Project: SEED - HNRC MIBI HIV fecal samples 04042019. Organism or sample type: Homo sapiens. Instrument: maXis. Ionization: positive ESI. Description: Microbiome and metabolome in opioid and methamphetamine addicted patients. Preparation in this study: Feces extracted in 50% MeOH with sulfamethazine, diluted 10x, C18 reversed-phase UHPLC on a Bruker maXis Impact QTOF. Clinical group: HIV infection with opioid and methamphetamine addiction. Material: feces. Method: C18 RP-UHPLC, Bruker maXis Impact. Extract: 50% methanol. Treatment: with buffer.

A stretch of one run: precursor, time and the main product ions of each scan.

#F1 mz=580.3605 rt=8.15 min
(580.3572, 100)
(580.8585, 79)

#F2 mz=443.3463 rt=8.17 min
(128.9528, 3)
(149.0975, 3)
(165.0921, 5)
(443.3465, 100)

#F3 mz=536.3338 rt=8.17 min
(109.1017, 10)
(120.9672, 23)
(164.0079, 14)
(282.2798, 16)
(497.2818, 18)
(536.3298, 100)

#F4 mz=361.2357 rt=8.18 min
(249.1089, 4)
(361.2361, 100)

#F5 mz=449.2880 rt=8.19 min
(165.0905, 7)
(337.1670, 6)
(344.0485, 17)
(346.0491, 9)
(362.0624, 8)
(447.2739, 6)
(447.3437, 7)
(449.2872, 100)

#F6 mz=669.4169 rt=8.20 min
(80.9507, 3)
(171.0929, 6)
(637.4430, 3)
(667.3934, 9)
(667.9112, 7)
(669.4163, 100)

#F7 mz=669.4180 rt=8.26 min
(140.0526, 6)
(171.0935, 5)
(539.4124, 8)
(637.4497, 3)
(669.4185, 100)

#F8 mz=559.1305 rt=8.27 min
(91.0587, 6)
(223.0648, 10)
(225.0577, 17)
(226.0533, 7)
(234.1949, 6)
(283.0515, 7)
(286.0133, 6)
(299.0630, 11)
(301.0595, 9)
(301.2134, 56)
(302.2239, 7)
(357.0681, 13)
(373.0987, 7)
(557.4562, 7)
(559.1326, 100)

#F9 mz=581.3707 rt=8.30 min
(327.2270, 15)
(581.3666, 100)

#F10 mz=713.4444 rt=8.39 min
(133.0833, 5)
(337.2474, 6)
(353.2629, 4)
(710.5030, 6)
(711.5142, 10)
(713.4453, 100)

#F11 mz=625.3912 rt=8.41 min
(475.9937, 3)
(477.9913, 6)
(540.0081, 12)
(558.0167, 5)
(622.0290, 100)
(623.0325, 26)
(625.3920, 6)

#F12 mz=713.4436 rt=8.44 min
(89.0619, 5)
(216.9346, 4)
(337.2348, 4)
(410.2772, 5)
(710.5121, 7)
(711.5199, 14)
(713.4446, 100)

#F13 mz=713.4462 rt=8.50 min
(337.2354, 11)
(597.4111, 5)
(619.4385, 6)
(711.4232, 24)
(711.5235, 18)
(711.9296, 12)
(713.4437, 100)

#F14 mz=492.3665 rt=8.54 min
(128.9562, 9)
(292.1890, 55)
(293.1921, 16)
(421.3308, 13)
(492.3658, 100)

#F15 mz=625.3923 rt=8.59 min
(393.9718, 3)
(455.9886, 3)
(477.9893, 5)
(540.0055, 12)
(558.0189, 4)
(622.0284, 100)
(623.0322, 26)
(625.3926, 5)

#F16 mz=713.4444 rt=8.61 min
(89.0610, 5)
(711.4249, 6)
(711.5162, 38)
(713.4461, 100)

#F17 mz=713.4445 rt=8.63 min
(337.2403, 7)
(619.4315, 5)
(678.4098, 4)
(710.4625, 4)
(711.4325, 11)
(711.5182, 15)
(713.4447, 100)

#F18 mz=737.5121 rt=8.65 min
(86.1003, 4)
(89.0608, 5)
(102.0682, 4)
(133.0876, 5)
(279.2320, 4)
(641.4124, 8)
(734.4453, 4)
(734.9489, 4)
(735.4870, 11)
(735.9919, 6)
(737.5168, 100)

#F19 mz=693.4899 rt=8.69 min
(80.9495, 4)
(133.0918, 4)
(357.2816, 7)
(659.4218, 7)
(660.4206, 5)
(690.4310, 13)
(690.9236, 11)
(691.4310, 5)
(691.4909, 5)
(693.4923, 100)

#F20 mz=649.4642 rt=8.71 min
(546.8474, 5)
(645.9054, 8)
(646.4000, 25)
(646.9001, 19)
(647.3943, 9)
(649.4630, 100)

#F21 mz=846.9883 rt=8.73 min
(117.0922, 2)
(133.0870, 5)
(233.1923, 3)
(277.2167, 7)
(282.1807, 3)
(713.4556, 3)
(757.4692, 4)
(814.9899, 2)
(843.5466, 4)
(844.0045, 5)
(844.5062, 3)
(845.0038, 3)
(846.9863, 100)

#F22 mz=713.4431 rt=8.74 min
(89.0638, 4)
(619.4373, 5)
(659.4229, 4)
(713.4453, 100)

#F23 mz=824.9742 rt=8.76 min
(89.0633, 4)
(131.0691, 1)
(133.0879, 4)
(140.0686, 1)
(147.0808, 3)
(149.0975, 1)
(233.1925, 3)
(234.1924, 2)
(277.2130, 4)
(363.1781, 1)
(407.1982, 2)
(451.2390, 1)
(495.2521, 2)
(669.4175, 2)
(713.4585, 2)
(757.4669, 4)
(780.4476, 1)
(792.4852, 4)
(793.4860, 1)
(801.5037, 3)
(802.5157, 1)
(821.5505, 2)
(821.9916, 3)
(822.4861, 5)
(822.9994, 3)
(824.9736, 100)

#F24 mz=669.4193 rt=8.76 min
(667.4025, 4)
(669.4185, 100)

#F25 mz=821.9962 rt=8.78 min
(121.0692, 32)
(133.0864, 55)
(166.0918, 52)
(175.0961, 42)
(209.1165, 38)
(233.1913, 100)
(277.2141, 68)
(757.4810, 63)
(780.4441, 37)
(780.9418, 59)
(792.4658, 44)
(792.5042, 45)
(792.9930, 41)
(801.5085, 42)
(822.0076, 89)

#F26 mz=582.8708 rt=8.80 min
(580.3569, 5)
(580.8593, 5)
(581.3652, 100)
(582.8696, 42)

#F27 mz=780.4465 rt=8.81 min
(89.0599, 1)
(121.0654, 1)
(133.0890, 1)
(147.0821, 1)
(149.0986, 1)
(163.1134, 1)
(165.0946, 1)
(175.0978, 1)
(233.1914, 6)
(234.1966, 1)
(277.2178, 3)
(278.2207, 1)
(337.2740, 3)
(338.2758, 1)
(357.2817, 2)
(363.1795, 1)
(407.2038, 2)
(430.1253, 1)
(448.1340, 1)
(451.2354, 1)
(495.2549, 1)
(625.3910, 1)
(637.3677, 1)
(669.4210, 1)
(713.4428, 4)
(714.4523, 1)
(748.4604, 2)
(748.9572, 2)
(749.4645, 1)
(757.4669, 3)
(758.4727, 2)
(777.5446, 1)
(777.9666, 3)
(778.4744, 2)
(778.5294, 1)
(780.4464, 100)

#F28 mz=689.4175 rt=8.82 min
(121.0654, 2)
(133.0789, 2)
(147.0804, 2)
(233.1880, 3)
(277.2186, 2)
(281.2470, 1)
(299.2641, 2)
(311.1848, 2)
(355.2657, 3)
(357.2762, 4)
(359.2490, 2)
(404.2615, 1)
(633.1422, 2)
(634.1430, 2)
(686.4482, 3)
(687.4410, 2)
(689.4161, 100)

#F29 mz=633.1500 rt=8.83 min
(73.0481, 2)
(173.1329, 2)
(208.0343, 2)
(223.0664, 4)
(224.0649, 4)
(225.0532, 6)
(227.0430, 2)
(267.0001, 2)
(267.9994, 2)
(268.9963, 3)
(281.0511, 2)
(283.0500, 2)
(285.0090, 2)
(287.0103, 2)
(288.0110, 3)
(293.2469, 2)
(299.0613, 2)
(300.0576, 3)
(301.0605, 7)
(329.2441, 4)
(343.0120, 3)
(355.0688, 9)
(356.0709, 4)
(357.0684, 19)
(358.0712, 5)
(359.0308, 4)
(360.0297, 2)
(361.0304, 3)
(371.1021, 2)
(373.0917, 2)
(557.4572, 1)
(559.4619, 2)
(630.3815, 3)
(631.3745, 2)
(631.4183, 2)
(633.1508, 100)

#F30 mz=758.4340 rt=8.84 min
(89.0617, 1)
(121.0650, 1)
(133.0868, 1)
(147.0838, 1)
(163.1100, 1)
(165.0948, 1)
(177.1113, 1)
(233.1910, 4)
(234.1938, 1)
(259.2076, 1)
(277.2157, 3)
(363.1825, 1)
(407.2036, 1)
(408.2097, 1)
(451.2279, 1)
(495.2495, 1)
(582.3851, 1)
(625.3934, 1)
(645.3837, 1)
(667.4032, 1)
(669.4216, 2)
(702.3732, 1)
(713.4471, 4)
(714.4081, 1)
(714.4543, 2)
(715.4494, 1)
(726.4420, 2)
(726.9495, 2)
(727.4294, 1)
(739.4564, 1)
(755.4940, 1)
(755.9500, 2)
(756.4581, 2)
(758.4332, 100)

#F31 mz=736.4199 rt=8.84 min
(121.0649, 1)
(133.0871, 2)
(147.0810, 1)
(165.0911, 2)
(177.1238, 1)
(233.1914, 4)
(234.1930, 1)
(259.2087, 1)
(271.1524, 1)
(277.2178, 4)
(278.2158, 1)
(407.2035, 1)
(451.2307, 1)
(495.2527, 1)
(537.3559, 1)
(581.3712, 1)
(625.3981, 1)
(626.4044, 1)
(651.4139, 1)
(669.4193, 2)
(670.4290, 1)
(704.4348, 1)
(704.9415, 1)
(705.4536, 1)
(713.4456, 4)
(714.4393, 2)
(733.4512, 1)
(733.9436, 2)
(734.4410, 3)
(736.4212, 100)

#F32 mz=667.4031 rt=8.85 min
(133.0875, 3)
(184.8902, 2)
(233.1994, 2)
(294.2010, 3)
(311.1829, 3)
(357.2664, 2)
(407.2020, 2)
(524.5101, 3)
(525.5065, 2)
(664.4492, 3)
(665.4346, 2)
(667.4033, 100)

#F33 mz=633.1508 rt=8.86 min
(95.0861, 5)
(137.1344, 4)
(147.0797, 4)
(166.0905, 4)
(221.1590, 4)
(224.0662, 6)
(225.0452, 4)
(233.1930, 11)
(267.9978, 4)
(281.0539, 4)
(283.0534, 5)
(285.0124, 4)
(287.0100, 11)
(299.0676, 5)
(301.0584, 5)
(355.0703, 10)
(356.0722, 5)
(356.3426, 4)
(357.0739, 13)
(358.0652, 6)
(361.0358, 4)
(371.0936, 4)
(414.3023, 6)
(574.4578, 4)
(630.3537, 4)
(631.3729, 4)
(633.1518, 100)

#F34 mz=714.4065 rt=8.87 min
(87.0453, 1)
(89.0618, 1)
(121.0657, 2)
(233.1914, 4)
(234.1921, 1)
(271.1531, 1)
(277.2160, 3)
(321.2457, 1)
(363.1780, 1)
(407.2045, 1)
(414.3012, 1)
(415.3114, 1)
(449.2890, 1)
(451.2324, 1)
(537.3395, 1)
(581.3704, 1)
(625.3863, 2)
(651.4124, 1)
(669.4175, 4)
(670.4150, 1)
(682.4265, 1)
(682.9291, 1)
(695.4298, 1)
(711.4295, 1)
(711.9265, 3)
(712.4308, 2)
(714.4077, 100)

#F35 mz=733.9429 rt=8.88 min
(89.0612, 19)
(121.0651, 21)
(133.0869, 26)
(135.0806, 12)
(149.0967, 14)
(158.0811, 19)
(159.1199, 14)
(177.1235, 18)
(201.1638, 17)
(233.1907, 65)
(277.2185, 78)
(278.2272, 13)
(309.2537, 13)
(321.2564, 13)
(339.2689, 30)
(355.2648, 14)
(357.2833, 17)
(363.1873, 17)
(407.2034, 17)
(414.2996, 100)
(415.3038, 20)
(430.2924, 12)
(451.2284, 19)
(581.3691, 26)
(607.3884, 12)
(625.3898, 31)
(669.4123, 53)
(670.4240, 20)
(695.4360, 13)
(704.4330, 34)
(704.9377, 23)
(705.4383, 20)
(713.4472, 47)
(714.4514, 40)
(715.4661, 12)
(733.9414, 25)

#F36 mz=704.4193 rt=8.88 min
(121.0683, 5)
(133.0890, 3)
(147.0813, 3)
(149.1028, 2)
(165.0911, 2)
(184.0732, 4)
(233.1923, 14)
(259.2042, 2)
(277.2162, 11)
(306.2766, 2)
(407.2006, 3)
(452.2336, 3)
(667.3893, 2)
(669.4195, 4)
(670.4178, 2)
(701.9512, 3)
(702.4355, 4)
(704.4210, 100)

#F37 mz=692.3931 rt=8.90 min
(121.0655, 1)
(133.0859, 1)
(135.0811, 1)
(147.0811, 1)
(149.0968, 1)
(165.0917, 1)
(193.1219, 1)
(233.1906, 4)
(234.1955, 1)
(259.2047, 1)
(277.2162, 3)
(278.2224, 1)
(407.2004, 1)
(451.2329, 1)
(493.3116, 1)
(495.2571, 1)
(537.3435, 1)
(581.3664, 1)
(623.3804, 1)
(625.3963, 3)
(626.4008, 1)
(651.4059, 1)
(660.4076, 1)
(660.9099, 1)
(661.4233, 1)
(669.4218, 3)
(670.4210, 2)
(689.4158, 1)
(689.9190, 2)
(690.4161, 1)
(692.3937, 100)

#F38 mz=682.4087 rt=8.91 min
(109.1065, 2)
(121.0646, 5)
(149.0967, 2)
(165.0920, 2)
(177.1185, 3)
(184.8949, 3)
(233.1922, 8)
(275.2346, 3)
(277.2156, 7)
(355.2552, 3)
(407.2042, 4)
(451.2292, 3)
(495.2550, 3)
(625.3944, 5)
(643.4328, 5)
(669.4189, 13)
(670.4251, 4)
(679.4339, 4)
(679.9435, 2)
(680.6057, 3)
(682.4077, 100)

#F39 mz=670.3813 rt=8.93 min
(121.0662, 1)
(147.0805, 1)
(149.0957, 1)
(165.0928, 1)
(233.1912, 4)
(234.1946, 1)
(277.2166, 2)
(407.2039, 1)
(449.2868, 1)
(451.2299, 1)
(493.3108, 1)
(519.3287, 1)
(537.3387, 1)
(538.3450, 1)
(581.3651, 2)
(607.3887, 1)
(625.3915, 2)
(626.3900, 1)
(638.3986, 1)
(638.8997, 1)
(639.4054, 1)
(651.3981, 1)
(667.4048, 1)
(667.4855, 1)
(667.9014, 1)
(668.3967, 1)
(670.3812, 100)

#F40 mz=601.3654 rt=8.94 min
(121.0658, 4)
(133.0874, 2)
(165.0938, 2)
(184.8902, 2)
(233.1902, 2)
(277.2135, 2)
(598.4464, 4)
(598.8914, 1)
(599.4572, 4)
(601.3647, 100)
